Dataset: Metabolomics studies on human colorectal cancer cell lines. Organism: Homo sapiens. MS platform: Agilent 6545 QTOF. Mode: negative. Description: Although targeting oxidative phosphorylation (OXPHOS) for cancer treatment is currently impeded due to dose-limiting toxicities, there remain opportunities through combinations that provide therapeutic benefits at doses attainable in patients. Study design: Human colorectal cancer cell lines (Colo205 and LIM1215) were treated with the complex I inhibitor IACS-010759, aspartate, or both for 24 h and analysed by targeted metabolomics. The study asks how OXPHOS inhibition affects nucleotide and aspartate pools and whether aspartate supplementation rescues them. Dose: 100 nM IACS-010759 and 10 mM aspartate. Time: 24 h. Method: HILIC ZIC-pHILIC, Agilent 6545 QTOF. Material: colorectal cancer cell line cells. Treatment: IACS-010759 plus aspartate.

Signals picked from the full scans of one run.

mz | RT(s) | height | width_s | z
238.127 | 1673 | 7.5e3 | 74 | -
198.970 | 1673 | 6.1e3 | 11 | -
249.995 | 1673 | 2.6e3 | 14 | -
335.058 | 1673 | 2.2e3 | 6 | -
214.918 | 1673 | 2.1e3 | 6 | -
245.917 | 1674 | 2.2e3 | 20 | -
325.539 | 1675 | 2.7e3 | 27 | -
373.082 | 1675 | 2.7e3 | 35 | -
489.066 | 1676 | 4.6e3 | 57 | -
156.960 | 1677 | 3.5e3 | 5 | -
335.044 | 1677 | 2.7e3 | 3 | -
196.921 | 1678 | 2.3e3 | 18 | -
640.861 | 1678 | 2.2e3 | 9 | -
250.947 | 1678 | 2.2e3 | 15 | -
489.090 | 1678 | 2.2e3 | 28 | -
490.067 | 1679 | 2.1e3 | 37 | -
188.093 | 1680 | 3.3e3 | 71 | -
334.543 | 1680 | 2.1e3 | 14 | -
239.157 | 1681 | 9.1e3 | 125 | -
169.098 | 1681 | 2.6e3 | 54 | -
138.938 | 1682 | 2.4e3 | 21 | -
294.888 | 1683 | 3.7e3 | 5 | -
411.111 | 1684 | 9.7e3 | 5 | -
408.922 | 1686 | 3.8e3 | 5 | -
328.945 | 1686 | 2.1e3 | 16 | -
233.038 | 1687 | 2.9e3 | 15 | -
326.032 | 1688 | 3.9e3 | 21 | -
259.921 | 1688 | 2.1e3 | 22 | -
312.901 | 1688 | 2.9e3 | 24 | -
138.936 | 1689 | 3.4e3 | 9 | -
288.948 | 1691 | 4.4e3 | 69 | -
234.940 | 1693 | 5.0e3 | 22 | -
120.053 | 1693 | 4.9e3 | 10 | -
370.890 | 1693 | 2.6e3 | 18 | -
418.099 | 1694 | 2.3e3 | 11 | -
120.053 | 1698 | 5.1e3 | 16 | -
417.095 | 1699 | 8.5e3 | 7 | -
138.937 | 1700 | 3.0e3 | 28 | -
156.947 | 1701 | 1.0e4 | 47 | -
166.070 | 1702 | 2.3e3 | 75 | -
603.985 | 1703 | 2.5e3 | 18 | -
60.994 | 1704 | 2.3e3 | 21 | -
294.889 | 1705 | 4.9e3 | 19 | -
326.033 | 1708 | 3.5e3 | 37 | -
417.096 | 1709 | 8.4e3 | 5 | -
154.062 | 1709 | 2.1e3 | 58 | -
233.942 | 1710 | 6.5e3 | 41 | -
155.962 | 1713 | 7.9e3 | 45 | -
294.893 | 1713 | 4.8e3 | 11 | -
96.990 | 1713 | 4.5e3 | 9 | -
274.884 | 1713 | 2.9e3 | 5 | -
92.025 | 1713 | 2.0e3 | 9 | -
274.899 | 1715 | 2.1e3 | 9 | -
122.968 | 1716 | 2.2e3 | 44 | -
807.990 | 1717 | 2.0e3 | 18 | -
120.053 | 1719 | 5.1e3 | 6 | -
262.144 | 1720 | 2.6e3 | 8 | -
116.942 | 1722 | 8.7e3 | 5 | -
411.111 | 1722 | 8.6e3 | 15 | -
61.989 | 1722 | 5.3e3 | 5 | -
313.929 | 1722 | 4.1e3 | 20 | -
86.000 | 1722 | 2.6e3 | 9 | -
117.928 | 1722 | 2.5e3 | 3 | -
233.039 | 1722 | 2.3e3 | 5 | -
61.999 | 1722 | 2.3e3 | 7 | -
313.951 | 1722 | 2.1e3 | 6 | -
93.035 | 1722 | 1.0e4 | 4 | -
350.859 | 1722 | 9.7e3 | 4 | -
467.138 | 1722 | 9.7e3 | 5 | 1
188.981 | 1722 | 9.0e3 | 5 | -
208.934 | 1722 | 8.5e3 | 5 | -
362.000 | 1722 | 8.1e3 | 3 | -
238.996 | 1722 | 7.6e3 | 6 | -
441.125 | 1722 | 7.2e3 | 5 | 1
286.911 | 1722 | 7.0e3 | 5 | -
176.912 | 1722 | 6.1e3 | 4 | -
192.911 | 1722 | 6.0e3 | 5 | -
240.178 | 1722 | 5.1e3 | 6 | -
93.047 | 1722 | 4.7e3 | 3 | -
99.926 | 1722 | 4.6e3 | 8 | -
188.997 | 1722 | 4.5e3 | 7 | -
200.985 | 1722 | 4.5e3 | 3 | -
414.124 | 1722 | 4.1e3 | 6 | -
208.951 | 1722 | 4.1e3 | 3 | -
156.995 | 1722 | 3.9e3 | 3 | -
159.893 | 1722 | 3.8e3 | 2 | -
286.931 | 1722 | 3.6e3 | 4 | -
326.032 | 1722 | 3.3e3 | 3 | -
439.974 | 1722 | 3.1e3 | 3 | -
138.985 | 1722 | 2.7e3 | 5 | -
247.455 | 1722 | 2.4e3 | 4 | -
388.889 | 1723 | 1.1e4 | 5 | -
231.005 | 1723 | 1.1e4 | 5 | -
196.905 | 1723 | 1.0e4 | 7 | -
223.188 | 1723 | 9.6e3 | 5 | -
288.995 | 1723 | 8.5e3 | 6 | -
267.179 | 1723 | 7.6e3 | 5 | -
388.966 | 1723 | 7.4e3 | 5 | -
293.196 | 1723 | 6.8e3 | 9 | -
181.005 | 1723 | 6.2e3 | 5 | -
294.982 | 1723 | 5.7e3 | 5 | -
338.993 | 1723 | 5.6e3 | 5 | -
388.912 | 1723 | 5.6e3 | 4 | -
131.007 | 1723 | 5.6e3 | 6 | -
244.985 | 1723 | 5.5e3 | 7 | -
199.006 | 1723 | 4.9e3 | 7 | -
172.008 | 1723 | 4.8e3 | 5 | -
350.880 | 1723 | 4.6e3 | 5 | -
178.993 | 1723 | 4.3e3 | 8 | -
526.065 | 1723 | 3.8e3 | 6 | -
545.106 | 1723 | 3.7e3 | 3 | -
210.931 | 1723 | 3.5e3 | 4 | -
388.990 | 1723 | 3.5e3 | 5 | -
128.997 | 1723 | 3.3e3 | 3 | -
288.907 | 1723 | 3.1e3 | 4 | -
228.990 | 1723 | 3.0e3 | 3 | -
322.975 | 1723 | 2.9e3 | 3 | -
225.148 | 1723 | 2.8e3 | 4 | -
222.983 | 1723 | 2.7e3 | 3 | -
99.938 | 1723 | 2.5e3 | 8 | -
466.868 | 1724 | 7.3e3 | 5 | -
78.978 | 1724 | 4.3e3 | 12 | -
438.964 | 1724 | 3.9e3 | 6 | -
376.856 | 1724 | 3.7e3 | 5 | -
426.081 | 1724 | 3.3e3 | 8 | -
92.996 | 1724 | 3.2e3 | 6 | -
614.838 | 1724 | 1.1e4 | 3 | 1
95.992 | 1724 | 1.0e4 | 6 | -
655.796 | 1724 | 9.6e3 | 3 | -
606.854 | 1724 | 9.4e3 | 4 | 1
560.804 | 1724 | 9.0e3 | 4 | 1
856.755 | 1724 | 8.9e3 | 3 | 1
77.970 | 1724 | 8.8e3 | 7 | -
259.920 | 1724 | 8.5e3 | 5 | -
78.968 | 1724 | 8.1e3 | 5 | -
432.884 | 1724 | 8.0e3 | 4 | -
551.822 | 1724 | 7.9e3 | 4 | -
796.787 | 1724 | 7.7e3 | 4 | 1
197.958 | 1724 | 7.5e3 | 9 | -
770.793 | 1724 | 7.5e3 | 4 | 1
744.801 | 1724 | 7.2e3 | 3 | 1
734.774 | 1724 | 7.1e3 | 3 | 1
594.774 | 1724 | 6.9e3 | 4 | -
491.856 | 1724 | 6.7e3 | 3 | -
257.941 | 1724 | 6.2e3 | 5 | -
318.907 | 1724 | 6.1e3 | 5 | -
751.786 | 1724 | 5.9e3 | 4 | -
516.856 | 1724 | 5.9e3 | 4 | -
260.922 | 1724 | 5.7e3 | 5 | -
691.819 | 1724 | 5.7e3 | 4 | -
569.837 | 1724 | 5.5e3 | 4 | -
587.853 | 1724 | 5.4e3 | 5 | -
795.788 | 1724 | 5.3e3 | 3 | -
855.757 | 1724 | 5.2e3 | 3 | -
613.838 | 1724 | 4.6e3 | 3 | -
848.769 | 1724 | 4.6e3 | 3 | -
594.825 | 1724 | 4.5e3 | 4 | -
77.981 | 1724 | 4.5e3 | 7 | -
259.939 | 1724 | 4.5e3 | 6 | -
317.891 | 1724 | 4.1e3 | 4 | -
275.882 | 1724 | 4.1e3 | 5 | -
612.785 | 1724 | 4.1e3 | 3 | -
873.766 | 1724 | 4.0e3 | 3 | -
769.797 | 1724 | 3.9e3 | 4 | -
197.975 | 1724 | 3.9e3 | 9 | -
555.815 | 1724 | 3.7e3 | 3 | -
199.954 | 1724 | 3.7e3 | 7 | -
516.796 | 1724 | 3.5e3 | 3 | -
576.820 | 1724 | 3.4e3 | 3 | -
276.882 | 1724 | 3.1e3 | 5 | -
708.784 | 1724 | 2.8e3 | 3 | -
454.831 | 1724 | 2.3e3 | 5 | -
804.772 | 1725 | 1.1e4 | 4 | 1
760.766 | 1725 | 1.0e4 | 3 | 1
882.750 | 1725 | 9.3e3 | 4 | 1
718.810 | 1725 | 8.7e3 | 5 | 1
234.941 | 1725 | 8.2e3 | 5 | -
726.794 | 1725 | 8.2e3 | 4 | 1
881.751 | 1725 | 7.9e3 | 4 | -
803.775 | 1725 | 7.7e3 | 3 | -
543.848 | 1725 | 7.2e3 | 5 | -
681.793 | 1725 | 7.1e3 | 4 | -
604.811 | 1725 | 6.7e3 | 5 | 1
637.786 | 1725 | 6.6e3 | 3 | -
379.907 | 1725 | 6.5e3 | 6 | -
960.725 | 1725 | 5.5e3 | 3 | 1
759.771 | 1725 | 5.5e3 | 3 | -
874.764 | 1725 | 5.5e3 | 3 | 1
665.828 | 1725 | 5.5e3 | 5 | -
830.762 | 1725 | 5.1e3 | 4 | -
630.800 | 1725 | 4.9e3 | 3 | -
725.797 | 1725 | 4.9e3 | 4 | -
698.802 | 1725 | 4.8e3 | 3 | -
559.807 | 1725 | 4.6e3 | 4 | -
620.827 | 1725 | 4.6e3 | 3 | -
448.846 | 1725 | 4.5e3 | 3 | -
603.815 | 1725 | 4.1e3 | 4 | -
717.810 | 1725 | 4.1e3 | 3 | -
986.722 | 1725 | 3.9e3 | 3 | 1
864.742 | 1725 | 3.9e3 | 3 | -
582.812 | 1725 | 3.9e3 | 3 | -
908.743 | 1725 | 3.9e3 | 3 | -
743.799 | 1725 | 3.9e3 | 3 | -
907.747 | 1725 | 3.8e3 | 3 | -
838.747 | 1725 | 3.7e3 | 3 | 1
900.758 | 1725 | 3.7e3 | 3 | -
528.874 | 1725 | 3.7e3 | 3 | -
959.728 | 1725 | 3.6e3 | 3 | -
664.778 | 1725 | 3.5e3 | 3 | -
822.779 | 1725 | 3.5e3 | 3 | -
379.930 | 1725 | 3.5e3 | 15 | -
786.764 | 1725 | 3.4e3 | 3 | -
276.930 | 1725 | 3.4e3 | 5 | -
647.819 | 1725 | 3.4e3 | 4 | -
443.868 | 1725 | 3.4e3 | 3 | -
829.766 | 1725 | 3.3e3 | 3 | -
810.842 | 1725 | 3.3e3 | 5 | -
438.878 | 1725 | 3.2e3 | 4 | -
985.723 | 1725 | 3.1e3 | 3 | -
498.844 | 1725 | 2.5e3 | 3 | -
847.768 | 1725 | 2.4e3 | 3 | -
312.901 | 1726 | 1.0e4 | 5 | -
233.942 | 1726 | 9.7e3 | 4 | -
100.934 | 1726 | 9.1e3 | 5 | -
214.914 | 1726 | 7.5e3 | 5 | -
115.934 | 1726 | 7.3e3 | 6 | -
302.928 | 1726 | 7.1e3 | 11 | -
178.911 | 1726 | 6.8e3 | 5 | -
380.926 | 1726 | 6.0e3 | 8 | -
561.857 | 1726 | 4.9e3 | 3 | -
260.919 | 1726 | 4.5e3 | 8 | -
288.876 | 1726 | 4.1e3 | 3 | -
483.881 | 1726 | 3.9e3 | 5 | -
214.932 | 1726 | 3.7e3 | 7 | -
301.931 | 1726 | 3.6e3 | 23 | -
178.926 | 1726 | 3.4e3 | 5 | -
132.938 | 1726 | 3.2e3 | 9 | -
362.895 | 1726 | 2.7e3 | 13 | -
200.953 | 1726 | 2.6e3 | 10 | -
210.921 | 1726 | 2.4e3 | 3 | -
242.961 | 1726 | 1.0e4 | 24 | -
311.922 | 1726 | 6.8e3 | 6 | -
132.923 | 1726 | 6.6e3 | 7 | -
241.964 | 1726 | 5.4e3 | 24 | -
210.900 | 1726 | 5.1e3 | 5 | -
242.979 | 1726 | 5.1e3 | 15 | -
100.947 | 1726 | 4.1e3 | 7 | -
541.474 | 1726 | 3.7e3 | 19 | -
137.955 | 1727 | 5.3e3 | 21 | -
248.078 | 1727 | 4.5e3 | 6 | -
189.034 | 1727 | 4.2e3 | 5 | -
1047.903 | 1728 | 1.0e4 | 8 | 1
241.983 | 1729 | 2.6e3 | 20 | -
306.096 | 1731 | 2.1e3 | 18 | -
436.108 | 1732 | 6.1e3 | 14 | -
397.083 | 1733 | 4.4e3 | 5 | -
312.192 | 1734 | 2.7e3 | 9 | -
276.044 | 1735 | 4.8e3 | 17 | -
254.017 | 1735 | 2.2e3 | 6 | -
253.528 | 1736 | 2.8e3 | 13 | -
294.982 | 1736 | 2.8e3 | 11 | -
247.460 | 1736 | 6.1e3 | 6 | -
162.956 | 1736 | 3.0e3 | 18 | -
560.899 | 1736 | 2.9e3 | 5 | -
239.159 | 1736 | 2.4e3 | 20 | -
79.958 | 1737 | 4.7e3 | 50 | -
184.938 | 1737 | 3.6e3 | 16 | -
194.991 | 1737 | 2.4e3 | 5 | -
209.028 | 1737 | 2.3e3 | 20 | -
694.984 | 1737 | 2.1e3 | 5 | -
339.924 | 1737 | 2.0e3 | 9 | -
394.997 | 1738 | 5.3e3 | 37 | -
510.875 | 1738 | 4.6e3 | 47 | -
79.969 | 1738 | 2.5e3 | 14 | -
291.159 | 1738 | 2.2e3 | 7 | -
605.016 | 1738 | 3.5e3 | 47 | -
488.960 | 1738 | 2.7e3 | 11 | -
538.956 | 1739 | 3.4e3 | 12 | -
335.045 | 1739 | 3.1e3 | 11 | -
472.944 | 1739 | 3.0e3 | 56 | -
276.065 | 1739 | 2.9e3 | 46 | -
233.038 | 1739 | 2.3e3 | 9 | -
254.022 | 1739 | 2.1e3 | 8 | -
297.173 | 1740 | 5.3e3 | 78 | -
484.903 | 1740 | 4.4e3 | 13 | -
604.044 | 1740 | 4.0e3 | 5 | -
183.012 | 1740 | 3.2e3 | 16 | -
671.095 | 1740 | 2.9e3 | 95 | -
294.889 | 1740 | 2.7e3 | 7 | -
302.947 | 1740 | 2.4e3 | 14 | -
486.135 | 1740 | 2.3e3 | 16 | -
274.899 | 1740 | 2.2e3 | 5 | -
669.109 | 1740 | 2.0e3 | 7 | -
90.010 | 1740 | 9.1e3 | 104 | -
604.014 | 1740 | 8.3e3 | 25 | -
292.911 | 1740 | 6.7e3 | 11 | -
265.149 | 1740 | 4.9e3 | 25 | -
90.021 | 1740 | 4.5e3 | 124 | -
109.942 | 1740 | 4.5e3 | 23 | -
370.872 | 1740 | 3.4e3 | 11 | -
326.031 | 1740 | 3.3e3 | 14 | -
132.938 | 1740 | 2.6e3 | 7 | -
561.860 | 1740 | 2.3e3 | 5 | -
640.830 | 1740 | 2.2e3 | 5 | -
234.922 | 1740 | 2.2e3 | 3 | -
298.156 | 1740 | 2.1e3 | 19 | -
436.108 | 1741 | 8.1e3 | 5 | -
251.030 | 1741 | 6.8e3 | 61 | -
434.121 | 1741 | 6.2e3 | 6 | -
513.164 | 1741 | 5.0e3 | 51 | -
306.076 | 1741 | 5.0e3 | 26 | -
293.890 | 1741 | 3.8e3 | 4 | -
251.049 | 1741 | 3.7e3 | 23 | -
370.867 | 1741 | 3.7e3 | 9 | -
343.057 | 1741 | 3.3e3 | 55 | -
398.886 | 1741 | 3.1e3 | 6 | -
376.030 | 1741 | 3.0e3 | 30 | -
178.911 | 1741 | 2.7e3 | 4 | -
418.098 | 1741 | 2.7e3 | 4 | -
416.874 | 1741 | 2.4e3 | 9 | -
502.836 | 1741 | 2.3e3 | 4 | -
699.803 | 1741 | 2.3e3 | 4 | -
373.085 | 1741 | 2.2e3 | 5 | -
674.809 | 1741 | 2.1e3 | 5 | -
412.823 | 1741 | 2.1e3 | 4 | -
624.819 | 1741 | 2.1e3 | 3 | -
440.893 | 1742 | 8.3e3 | 6 | -
485.132 | 1742 | 7.9e3 | 16 | -
499.148 | 1742 | 7.0e3 | 51 | 1
326.187 | 1742 | 6.3e3 | 61 | -
527.066 | 1742 | 6.3e3 | 26 | -
397.082 | 1742 | 5.3e3 | 5 | -
310.921 | 1742 | 4.8e3 | 4 | -
499.173 | 1742 | 4.0e3 | 13 | -
579.813 | 1742 | 2.8e3 | 5 | -
471.116 | 1742 | 2.7e3 | 19 | -
571.023 | 1742 | 2.4e3 | 15 | -
519.875 | 1742 | 2.4e3 | 7 | -
630.013 | 1742 | 2.2e3 | 22 | -
358.878 | 1742 | 2.2e3 | 14 | -
163.051 | 1742 | 2.1e3 | 5 | -
132.923 | 1743 | 5.4e3 | 9 | -
364.892 | 1743 | 4.0e3 | 15 | -
100.947 | 1743 | 2.6e3 | 11 | -
347.125 | 1743 | 2.3e3 | 17 | -
339.221 | 1743 | 6.7e3 | 39 | -
332.902 | 1743 | 4.3e3 | 11 | -
327.182 | 1743 | 2.2e3 | 6 | -
293.179 | 1747 | 3.7e3 | 5 | -
245.918 | 1747 | 2.3e3 | 5 | -
397.083 | 1747 | 4.1e3 | 4 | -
247.463 | 1748 | 6.9e3 | 9 | -
528.067 | 1748 | 2.9e3 | 7 | -
166.054 | 1749 | 4.4e3 | 215 | -
165.018 | 1750 | 6.9e3 | 62 | -
544.991 | 1750 | 4.1e3 | 6 | -
269.013 | 1751 | 2.3e3 | 11 | -
444.996 | 1751 | 4.9e3 | 9 | -
254.001 | 1751 | 2.3e3 | 6 | -
510.901 | 1751 | 2.2e3 | 9 | -
344.062 | 1753 | 4.3e3 | 58 | -
335.035 | 1753 | 3.5e3 | 7 | -
268.029 | 1753 | 3.4e3 | 134 | -
485.159 | 1753 | 2.9e3 | 4 | -
164.051 | 1753 | 6.4e3 | 109 | -
335.056 | 1753 | 2.2e3 | 5 | -
328.924 | 1754 | 7.6e3 | 53 | -
328.945 | 1754 | 3.5e3 | 67 | -
326.208 | 1754 | 3.1e3 | 8 | -
293.197 | 1754 | 2.4e3 | 11 | -
380.998 | 1755 | 3.0e3 | 21 | -
209.028 | 1755 | 2.3e3 | 16 | -
209.009 | 1755 | 2.3e3 | 21 | -
231.003 | 1757 | 3.4e3 | 11 | -
326.052 | 1757 | 2.9e3 | 18 | -
189.047 | 1757 | 2.2e3 | 12 | -
189.033 | 1757 | 4.0e3 | 59 | -
137.940 | 1757 | 2.8e3 | 20 | -
171.013 | 1757 | 2.5e3 | 13 | -
135.945 | 1758 | 8.9e3 | 5 | -
135.960 | 1758 | 3.2e3 | 6 | -
407.901 | 1758 | 2.9e3 | 23 | -
388.891 | 1758 | 2.5e3 | 29 | -
77.970 | 1758 | 2.4e3 | 9 | -
306.097 | 1758 | 2.3e3 | 22 | -
78.968 | 1759 | 2.3e3 | 14 | -
398.865 | 1759 | 2.2e3 | 3 | -
345.043 | 1759 | 2.1e3 | 32 | -
395.866 | 1759 | 2.3e3 | 3 | -
292.911 | 1759 | 2.1e3 | 4 | -
332.902 | 1760 | 2.8e3 | 56 | -
1171.979 | 1760 | 2.3e3 | 122 | -
408.899 | 1760 | 2.2e3 | 11 | -
165.036 | 1761 | 4.5e3 | 72 | -
335.041 | 1761 | 3.4e3 | 13 | -
88.988 | 1761 | 2.9e3 | 4 | -
376.030 | 1762 | 2.4e3 | 13 | -
391.116 | 1762 | 2.2e3 | 35 | -
525.573 | 1762 | 2.1e3 | 14 | -
173.958 | 1762 | 2.0e3 | 24 | -
